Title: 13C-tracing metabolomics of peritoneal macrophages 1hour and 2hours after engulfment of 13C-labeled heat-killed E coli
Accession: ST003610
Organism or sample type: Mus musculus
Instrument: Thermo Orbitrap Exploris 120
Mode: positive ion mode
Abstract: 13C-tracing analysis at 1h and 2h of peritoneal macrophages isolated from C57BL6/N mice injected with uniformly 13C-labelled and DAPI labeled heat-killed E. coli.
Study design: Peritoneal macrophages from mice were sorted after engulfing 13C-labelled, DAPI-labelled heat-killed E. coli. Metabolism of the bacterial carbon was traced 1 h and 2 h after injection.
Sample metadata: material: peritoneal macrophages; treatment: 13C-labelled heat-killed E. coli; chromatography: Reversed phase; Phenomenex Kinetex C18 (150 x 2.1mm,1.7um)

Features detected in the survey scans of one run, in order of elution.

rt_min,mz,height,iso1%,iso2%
2.12,488.299,1.2e5,-,-
2.12,165.076,1.1e5,-,-
2.12,554.273,1.1e5,-,-
2.12,444.238,1.1e5,-,-
2.12,271.188,1.1e5,-,-
2.12,277.096,1.0e5,-,-
2.12,412.383,1.0e5,-,-
2.12,94.712,1.0e5,-,-
2.12,103.803,8.7e4,-,-
2.12,342.278,7.5e4,-,-
2.12,445.326,7.2e4,-,-
2.12,830.599,7.0e4,-,-
2.12,109.299,6.8e4,-,-
2.12,413.386,6.5e4,-,-
2.12,573.169,6.4e4,-,-
2.12,207.174,6.3e4,-,-
2.12,108.060,5.8e4,-,-
2.12,764.523,5.2e4,-,-
2.12,442.315,4.6e4,-,-
2.12,719.629,4.6e4,-,-
2.12,397.201,3.5e5,30,-
2.12,549.380,2.0e5,58,-
2.12,794.572,1.9e5,-,-
2.12,551.857,1.1e5,-,-
2.12,681.996,8.2e4,-,-
2.12,527.275,7.2e4,-,-
2.12,627.346,6.7e4,-,-
2.12,478.293,6.4e4,-,-
2.12,452.249,5.6e4,-,-
2.12,115.068,5.1e4,-,-
2.13,352.291,8.1e5,51,-
2.13,527.367,2.8e5,58,-
2.13,402.358,2.6e5,-,-
2.13,295.190,2.5e5,-,-
2.13,381.330,2.2e5,-,-
2.13,398.842,1.7e5,-,-
2.13,119.086,1.4e5,-,-
2.13,476.373,9.9e4,-,-
2.13,495.152,9.5e4,-,-
2.13,702.543,7.3e4,69,-
2.13,702.563,7.2e4,-,-
2.13,571.894,6.2e4,-,-
2.13,505.353,4.5e5,56,-
2.13,507.831,2.8e5,48,-
2.13,529.844,2.0e5,44,-
2.13,357.301,6.0e4,-,-
2.13,336.278,5.7e4,-,-
2.13,373.295,5.3e4,-,-
2.13,79.029,5.1e4,-,-
2.13,740.559,4.8e4,-,-
2.14,483.340,7.0e5,63,-
2.14,300.290,5.3e5,20,-
2.14,485.818,5.0e5,59,-
2.14,840.562,7.9e4,-,-
2.14,722.511,6.6e4,-,-
2.14,497.356,5.2e4,-,-
2.14,463.805,6.5e5,48,-
2.14,201.185,3.0e5,15,-
2.14,473.264,2.4e5,-,-
2.14,542.323,1.8e5,-,-
2.14,517.291,1.7e5,-,-
2.14,540.307,1.6e5,-,-
2.14,567.318,1.2e5,-,-
2.14,518.295,9.6e4,-,-
2.14,515.275,9.2e4,-,-
2.14,662.462,6.2e4,-,-
2.14,165.164,5.8e4,-,-
2.14,322.272,5.7e4,-,-
2.14,344.790,5.5e4,-,-
2.15,441.792,7.6e5,50,-
2.15,744.591,3.8e5,-,-
2.15,526.293,2.6e5,35,-
2.15,444.269,1.7e5,-,-
2.15,413.288,1.5e5,-,-
2.15,659.482,1.5e5,-,-
2.15,110.522,1.4e5,-,-
2.15,466.283,1.2e5,63,-
2.15,904.621,1.1e5,-,-
2.15,865.550,1.1e5,-,-
2.15,183.174,1.0e5,-,-
2.15,730.539,4.8e4,-,-
2.15,356.389,4.8e4,-,-
2.15,153.127,4.7e4,-,-
2.15,417.301,9.1e5,34,-
2.15,286.310,4.2e5,20,-
2.15,814.689,3.9e5,-,-
2.15,759.574,3.3e5,-,-
2.15,860.594,2.9e5,47,18
2.15,370.368,2.7e5,23,-
2.15,137.133,1.5e5,-,-
2.15,184.073,1.4e5,-,-
2.15,822.498,1.2e5,67,-
2.15,297.242,8.9e4,-,-
2.15,200.201,5.0e4,-,-
2.16,419.779,7.4e5,52,-
2.16,816.568,7.1e5,42,-
2.16,705.581,6.8e5,-,-
2.16,397.765,4.7e5,35,-
2.16,78.175,3.5e5,-,-
2.16,821.524,2.3e5,50,-
2.16,748.613,2.2e5,-,-
2.16,422.256,2.2e5,48,-
2.16,250.119,1.5e5,-,-
2.16,468.309,1.2e5,-,-
2.16,720.554,8.2e4,-,-
2.16,823.641,8.2e4,-,-
2.16,400.266,5.8e4,-,-
2.16,733.472,8.2e5,42,9
2.16,332.331,6.3e5,21,-
2.16,777.498,5.0e5,41,-
2.16,700.528,2.4e5,-,-
2.16,327.201,2.1e5,-,-
2.16,395.288,2.0e5,-,-
2.16,812.673,1.9e5,-,-
2.16,212.201,1.9e5,-,-
2.16,400.243,1.7e5,63,-
2.16,371.228,1.6e5,-,-
2.16,659.984,1.4e5,-,-
2.16,452.374,1.4e5,-,-
2.16,731.607,1.2e5,47,-
2.16,428.374,9.6e4,-,-
2.16,415.253,8.9e4,-,-
2.16,661.960,7.2e4,-,-
2.16,85.839,6.0e4,-,-
2.16,763.598,5.4e4,-,-
2.16,768.492,5.3e4,-,-
2.16,730.574,5.1e4,-,-
2.16,459.280,5.1e4,-,-
2.16,116.107,5.0e4,-,-
2.16,80.618,4.5e4,-,-
2.16,97.076,8.3e5,-,-
2.16,99.092,3.9e5,-,-
2.16,122.071,3.7e5,-,-
2.16,113.108,3.4e5,-,-
2.16,138.103,3.3e5,-,-
2.16,103.087,3.1e5,-,-
2.16,74.060,2.9e5,-,-
2.16,140.118,2.9e5,-,-
2.16,115.050,2.9e5,-,-
2.16,98.071,2.1e5,-,-
2.16,76.039,2.0e5,-,-
2.16,115.087,1.7e5,-,-
2.16,524.275,1.3e5,-,-
2.16,773.626,1.2e5,47,-
2.16,789.621,1.1e5,-,-
2.16,96.056,9.0e4,-,-
2.16,80.947,8.3e4,-,-
2.16,841.578,4.9e4,-,-
2.16,838.559,4.6e4,-,-
2.17,394.277,2.5e5,-,-
2.17,766.574,2.3e5,-,-
2.17,835.667,1.6e5,-,-
2.17,76.055,1.3e5,-,-
2.17,712.521,1.2e5,39,-
2.17,818.570,9.0e4,-,-
2.17,813.621,9.0e4,-,-
2.17,819.610,7.8e4,-,-
2.17,748.529,7.1e4,-,-
2.17,378.230,6.7e4,-,-
2.17,721.594,2.1e5,-,-
2.17,785.589,1.9e5,-,-
2.17,668.495,1.6e5,-,-
2.17,71.163,1.5e5,-,-
2.17,701.560,1.4e5,-,-
2.17,741.558,6.8e4,-,-
2.18,796.586,3.4e5,-,-
2.18,283.175,2.3e5,-,-
2.18,414.358,1.9e5,28,-
2.18,624.469,1.8e5,43,-
2.18,66.271,1.6e5,-,-
2.18,478.293,9.7e4,-,-
2.18,372.347,7.9e4,-,-
2.18,66.822,7.3e4,-,-
2.18,112.518,7.3e4,-,-
2.18,790.538,7.1e4,-,-
2.18,703.544,5.8e4,-,-
2.18,151.098,2.6e5,-,-
2.19,140.082,5.5e5,-,-
2.19,183.080,2.7e5,-,-
2.19,239.149,2.1e5,-,-
2.19,580.442,1.8e5,35,-
2.19,288.253,1.7e5,-,-
2.19,793.594,9.7e4,-,-
2.19,749.618,8.1e4,-,-
2.19,637.469,2.2e5,64,-
2.19,530.325,2.1e5,31,-
2.19,125.071,2.0e5,-,-
2.19,536.416,1.9e5,32,-
2.19,639.947,1.3e5,54,-
2.19,195.123,1.2e5,-,-
2.19,528.309,9.4e4,-,-
2.19,119.086,8.5e4,-,-
2.19,337.235,8.1e4,-,-
2.19,805.556,6.4e4,-,-
2.20,420.332,8.9e5,21,-
2.20,469.314,8.3e5,25,-
2.20,425.287,4.3e5,21,-
2.20,376.306,3.3e5,19,-
2.20,381.261,2.6e5,24,-
2.20,307.188,2.5e5,-,-
2.20,788.616,1.8e5,-,-
2.20,492.390,1.6e5,-,-
2.20,448.363,1.4e5,-,-
2.20,404.337,1.1e5,-,-
2.20,337.105,9.8e4,-,-
2.20,302.233,8.3e4,-,-
2.20,368.301,6.2e4,-,-
2.20,703.535,4.6e4,-,-
2.20,281.295,1.8e5,-,-
2.20,407.848,1.7e5,-,-
2.20,771.610,1.5e5,-,-
2.20,440.410,7.2e4,-,-
2.20,798.593,6.0e4,-,-
2.21,544.340,9.5e5,32,5
2.21,568.340,3.8e5,36,-
2.21,299.258,1.6e5,-,-
2.21,590.322,8.1e4,-,-
2.21,231.232,7.4e4,-,-
2.21,742.539,6.6e4,-,-
2.21,657.325,5.8e4,-,-
2.21,566.322,2.1e5,33,-
2.21,193.122,1.9e5,-,-
2.21,281.248,1.4e5,-,-
2.21,860.615,5.9e4,-,-
2.21,397.333,5.8e4,-,-
2.21,763.601,5.5e4,-,-
2.21,182.962,5.4e4,-,-
2.21,858.599,5.0e4,-,-
2.22,680.481,3.7e5,-,-
2.22,615.957,1.9e5,-,-
2.22,494.324,1.7e5,29,-
2.22,201.185,1.5e5,-,-
2.22,795.575,1.1e5,-,-
2.22,149.060,9.1e4,-,-
2.22,199.169,7.5e4,-,-
2.22,457.431,7.3e4,-,-
2.22,737.579,7.2e4,-,-
2.22,708.544,6.7e4,-,-
2.22,119.014,5.4e4,-,-
2.22,398.363,5.1e4,-,-
2.22,530.288,2.6e5,26,-
2.22,182.009,8.9e4,-,-
2.22,327.271,6.7e4,-,-
2.22,406.840,4.9e4,-,-
2.22,149.023,4.8e4,-,-
2.22,458.434,4.7e4,-,-
2.23,617.933,1.7e5,54,-
2.23,459.437,1.4e5,-,-
2.23,815.694,1.3e5,-,-
2.23,818.606,1.2e5,-,-
2.23,814.632,5.8e4,-,-
2.23,762.528,5.2e4,-,-
2.23,354.932,5.0e4,-,-
2.23,811.669,3.7e5,-,-
2.23,615.456,2.7e5,33,-
2.23,772.623,2.6e5,-,-
2.23,486.360,2.2e5,-,-
2.23,110.522,1.7e5,-,-
2.23,780.591,1.4e5,57,-
2.23,728.559,1.2e5,-,-
2.23,767.577,1.2e5,-,-
2.23,701.532,1.0e5,-,-
2.23,542.322,9.5e4,-,-
2.23,484.354,8.2e4,-,-
2.23,702.214,7.5e4,-,-
2.23,319.224,5.4e4,-,-
2.24,813.685,7.7e5,-,-
2.24,756.552,7.6e5,42,-
2.24,706.539,5.7e5,42,-
2.24,720.591,5.2e5,-,-
2.24,488.367,5.1e5,-,-
2.24,708.512,4.1e5,49,16
2.24,520.340,3.7e5,34,-
2.24,663.454,3.5e5,52,13
2.24,685.436,3.4e5,50,-
2.24,718.539,3.4e5,42,-
2.24,746.510,3.3e5,52,-
2.24,398.340,3.1e5,-,-
2.24,778.575,2.9e5,52,-
2.24,407.346,2.9e5,-,-
2.24,832.584,2.7e5,46,-
2.24,817.592,2.1e5,-,-
2.24,485.357,2.0e5,-,-
2.24,791.577,1.9e5,-,-
2.24,745.594,1.8e5,-,-
2.24,681.484,1.8e5,-,-
2.24,81.619,1.5e5,-,-
2.24,822.638,1.4e5,-,-
2.24,750.624,1.3e5,28,-
2.24,487.363,1.3e5,-,-
2.24,838.633,1.2e5,54,-
2.24,84.510,1.2e5,-,-
2.24,80.504,1.2e5,-,-
2.24,483.350,1.0e5,-,-
2.24,399.358,9.2e4,-,-
2.24,510.349,9.2e4,-,-
2.24,776.639,8.7e4,-,-
2.24,722.597,8.3e4,-,-
2.24,82.957,7.9e4,-,-
2.24,484.379,7.6e4,-,-
2.24,730.539,7.3e4,-,-
2.24,787.669,7.0e4,-,-
2.24,445.120,6.9e4,-,-
2.24,85.399,6.6e4,-,-
2.24,382.333,6.3e4,-,-
2.24,88.290,5.9e4,-,-
2.24,168.113,5.8e4,-,-
2.24,81.731,5.5e4,-,-
2.24,777.562,5.3e4,-,-
2.24,83.618,5.2e4,-,-
2.24,80.616,5.1e4,-,-
2.24,186.185,5.0e4,-,-
2.24,792.591,1.7e5,-,-
2.24,836.617,1.5e5,52,-
2.24,743.576,8.1e4,-,-
2.24,796.524,4.8e4,-,-
2.25,152.082,6.8e4,-,-
2.25,114.092,5.8e4,-,-
2.25,114.017,5.7e4,-,-
2.25,183.124,5.7e4,-,-
2.25,255.232,5.3e4,-,-
2.25,156.113,4.5e4,-,-
2.25,238.217,1.6e5,-,-
2.25,354.285,8.4e4,-,-
2.25,389.727,7.0e4,-,-
2.25,155.129,3.9e5,-,-
2.25,114.075,7.9e4,-,-
2.25,127.106,7.8e4,-,-
2.25,344.790,6.7e4,-,-
2.25,158.092,6.5e4,-,-
2.26,593.442,4.0e5,72,-
2.26,595.920,2.1e5,78,-
2.26,110.522,2.0e5,-,-
2.26,682.562,7.2e4,-,-
2.26,400.266,5.6e4,-,-
2.26,77.842,5.5e4,-,-
2.26,188.093,4.9e4,-,-
2.26,722.555,9.2e5,44,13
2.26,251.128,2.3e5,21,-
2.26,430.259,1.3e5,-,-
2.26,775.546,1.1e5,-,-
2.26,272.222,1.0e5,-,-
2.26,450.355,5.5e4,-,-
2.26,118.528,5.1e4,-,-
2.27,407.183,2.1e5,29,-
2.27,395.363,1.3e5,-,-
2.27,311.164,7.0e4,-,-
2.27,205.017,5.9e4,-,-
2.27,623.319,5.5e4,-,-
2.27,333.146,5.0e4,-,-
2.27,177.147,4.5e4,-,-
2.27,110.522,1.8e5,-,-
2.27,197.154,1.4e5,-,-
2.27,115.964,4.8e4,-,-
2.27,195.993,4.8e4,-,-
2.28,209.154,1.1e5,-,-
2.28,195.160,7.6e4,-,-
2.28,462.298,7.5e4,-,-
2.28,203.086,5.5e4,-,-
2.28,165.077,5.2e4,-,-
2.28,358.368,4.8e5,23,-
2.28,442.259,1.2e5,-,-
2.28,414.228,9.8e4,-,-
2.28,419.183,8.1e4,-,-
2.28,472.353,6.1e4,-,-
2.28,387.272,5.8e4,-,-
2.28,467.102,5.8e4,-,-
2.28,168.150,5.4e4,-,-
2.29,338.290,1.2e5,-,-
2.29,200.201,6.9e4,-,-
2.29,620.380,6.8e4,-,-
2.29,89.008,6.6e4,-,-
2.29,382.316,6.2e4,-,-
2.29,810.526,4.9e4,-,-
2.29,120.026,4.5e4,-,-
2.29,101.035,4.6e5,-,-
2.29,243.136,2.2e5,-,-
2.29,454.389,1.6e5,36,-
2.29,343.246,1.4e5,-,-
2.29,299.219,1.2e5,-,-
2.29,277.237,7.3e4,-,-
2.29,626.339,7.0e4,-,-
2.29,321.264,6.2e4,-,-
2.29,754.061,4.8e4,-,-
2.29,267.172,3.9e5,11,-
2.29,573.907,2.6e5,70,-
2.29,84.064,9.8e4,-,-
2.29,294.264,6.9e4,-,-
2.29,289.154,6.7e4,-,-
2.29,576.385,6.0e4,-,-
2.29,180.149,4.6e4,-,-
2.30,571.429,4.3e5,65,-
2.30,219.195,9.0e4,-,-
2.30,833.651,7.3e4,-,-
2.30,241.177,6.8e4,-,-
2.30,353.299,6.3e4,-,-
2.30,748.525,5.2e4,-,-
2.30,235.169,3.5e5,-,-
2.30,570.356,1.3e5,38,-
2.30,170.096,1.3e5,-,-
